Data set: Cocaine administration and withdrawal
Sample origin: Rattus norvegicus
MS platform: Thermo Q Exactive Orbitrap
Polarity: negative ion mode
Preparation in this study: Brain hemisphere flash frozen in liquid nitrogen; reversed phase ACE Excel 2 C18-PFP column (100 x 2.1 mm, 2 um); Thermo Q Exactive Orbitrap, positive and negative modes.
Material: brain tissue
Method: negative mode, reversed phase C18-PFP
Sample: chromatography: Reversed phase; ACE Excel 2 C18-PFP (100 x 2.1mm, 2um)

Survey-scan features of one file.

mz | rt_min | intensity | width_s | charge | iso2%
380.1 | 0.53 | 1.5e4 | 2 | - | -
356.0 | 0.53 | 7.9e3 | 2 | - | -
291.1 | 0.53 | 6.0e3 | 2 | - | -
339.2 | 0.54 | 6.0e3 | 3 | - | -
304.0 | 0.55 | 2.9e4 | 2 | 1 | -
298.0 | 0.55 | 2.8e4 | 2 | - | -
340.1 | 0.55 | 2.2e4 | 2 | - | -
418.9 | 0.55 | 1.7e4 | 1 | - | -
127.0 | 0.55 | 1.1e4 | 2 | - | -
191.0 | 0.55 | 1.0e4 | 2 | 1 | -
241.1 | 0.55 | 8.3e3 | 3 | - | -
383.0 | 0.55 | 6.2e3 | 2 | - | -
322.0 | 0.55 | 5.6e3 | 4 | - | -
237.0 | 0.55 | 5.4e3 | 3 | - | -
185.0 | 0.56 | 3.6e4 | 2 | - | -
205.1 | 0.56 | 2.5e4 | 2 | 1 | -
400.9 | 0.56 | 2.4e4 | 2 | 1 | 11
167.0 | 0.56 | 2.2e4 | 2 | - | -
579.1 | 0.56 | 2.0e4 | 3 | 1 | -
275.1 | 0.56 | 1.2e4 | 4 | - | -
489.9 | 0.56 | 8.3e3 | 3 | - | -
371.1 | 0.56 | 6.0e3 | 3 | - | -
313.0 | 0.56 | 1.5e4 | 2 | - | -
283.0 | 0.56 | 1.5e4 | 2 | - | -
396.0 | 0.56 | 5.9e3 | 2 | - | -
488.4 | 0.58 | 2.4e4 | 2 | - | -
153.1 | 0.58 | 1.5e4 | 2 | - | -
139.0 | 0.58 | 1.1e4 | 2 | - | -
187.1 | 0.58 | 6.9e3 | 3 | - | -
626.6 | 0.58 | 5.7e3 | 2 | - | -
282.1 | 0.58 | 3.8e4 | 4 | - | -
552.4 | 0.58 | 3.5e4 | 1 | - | -
115.0 | 0.58 | 3.2e4 | 3 | - | -
366.2 | 0.58 | 3.0e4 | 3 | - | -
99.0 | 0.58 | 3.0e4 | 3 | - | -
161.0 | 0.58 | 2.6e4 | 2 | - | -
343.0 | 0.58 | 2.6e4 | 2 | - | -
103.1 | 0.58 | 1.5e4 | 2 | - | -
657.8 | 0.58 | 1.4e4 | 4 | - | -
586.5 | 0.58 | 1.2e4 | 3 | - | -
344.0 | 0.58 | 1.2e4 | 2 | - | -
461.0 | 0.58 | 9.6e3 | 2 | - | -
209.0 | 0.58 | 8.7e3 | 2 | - | -
155.1 | 0.58 | 8.3e3 | 4 | - | -
231.1 | 0.58 | 8.0e3 | 2 | - | -
569.3 | 0.58 | 6.0e3 | 2 | - | -
404.1 | 0.58 | 5.8e3 | 5 | - | -
199.1 | 0.59 | 3.1e4 | 3 | - | -
528.6 | 0.59 | 3.1e4 | 2 | - | -
372.0 | 0.59 | 2.8e4 | 2 | - | -
601.1 | 0.59 | 2.4e4 | 2 | - | -
232.1 | 0.59 | 2.1e4 | 2 | - | -
229.1 | 0.59 | 2.0e4 | 2 | - | -
326.9 | 0.59 | 1.2e4 | 2 | - | -
495.1 | 0.59 | 1.2e4 | 4 | - | -
130.1 | 0.59 | 9.9e3 | 2 | - | -
224.1 | 0.59 | 9.0e3 | 2 | - | -
85.1 | 0.59 | 8.5e3 | 4 | - | -
594.2 | 0.59 | 7.0e3 | 2 | - | -
616.8 | 0.60 | 3.7e4 | 2 | - | -
770.8 | 0.60 | 2.5e4 | 2 | - | -
636.9 | 0.60 | 2.3e4 | 4 | - | -
637.8 | 0.60 | 2.1e4 | 2 | - | -
735.7 | 0.60 | 2.1e4 | 1 | - | -
549.9 | 0.60 | 1.9e4 | 8 | - | -
453.3 | 0.60 | 1.7e4 | 1 | - | -
917.9 | 0.60 | 1.5e4 | 2 | - | -
189.1 | 0.60 | 1.5e4 | 2 | - | -
312.2 | 0.60 | 1.4e4 | 2 | - | -
974.9 | 0.60 | 8.9e3 | 2 | 1 | -
585.5 | 0.60 | 6.7e3 | 2 | - | -
800.8 | 0.60 | 3.5e4 | 2 | - | -
898.8 | 0.60 | 3.3e4 | 6 | - | -
378.9 | 0.60 | 3.3e4 | 2 | - | -
757.8 | 0.60 | 3.2e4 | 1 | - | -
538.9 | 0.60 | 2.3e4 | 6 | - | -
561.1 | 0.60 | 1.8e4 | 3 | - | -
257.1 | 0.60 | 1.7e4 | 3 | - | -
483.1 | 0.60 | 1.7e4 | 7 | - | -
953.6 | 0.60 | 1.5e4 | 2 | - | -
702.0 | 0.60 | 1.5e4 | 2 | - | -
856.9 | 0.60 | 1.3e4 | 2 | - | -
490.8 | 0.60 | 1.2e4 | 3 | - | -
808.8 | 0.60 | 1.1e4 | 2 | - | -
240.1 | 0.60 | 8.2e3 | 2 | - | -
203.1 | 0.60 | 7.9e3 | 3 | - | -
285.3 | 0.60 | 7.4e3 | 3 | - | -
616.1 | 0.60 | 6.8e3 | 4 | - | -
506.1 | 0.61 | 3.8e4 | 3 | - | -
463.3 | 0.61 | 3.3e4 | 2 | - | -
885.9 | 0.61 | 3.3e4 | 4 | - | -
702.8 | 0.61 | 3.2e4 | 2 | - | -
927.9 | 0.61 | 3.1e4 | 2 | - | -
658.9 | 0.61 | 2.9e4 | 2 | - | -
656.2 | 0.61 | 2.9e4 | 4 | - | -
842.9 | 0.61 | 2.8e4 | 2 | 1 | -
667.0 | 0.61 | 2.6e4 | 3 | - | -
241.2 | 0.61 | 2.6e4 | 2 | - | -
160.1 | 0.61 | 2.5e4 | 2 | - | -
750.8 | 0.61 | 2.4e4 | 2 | - | -
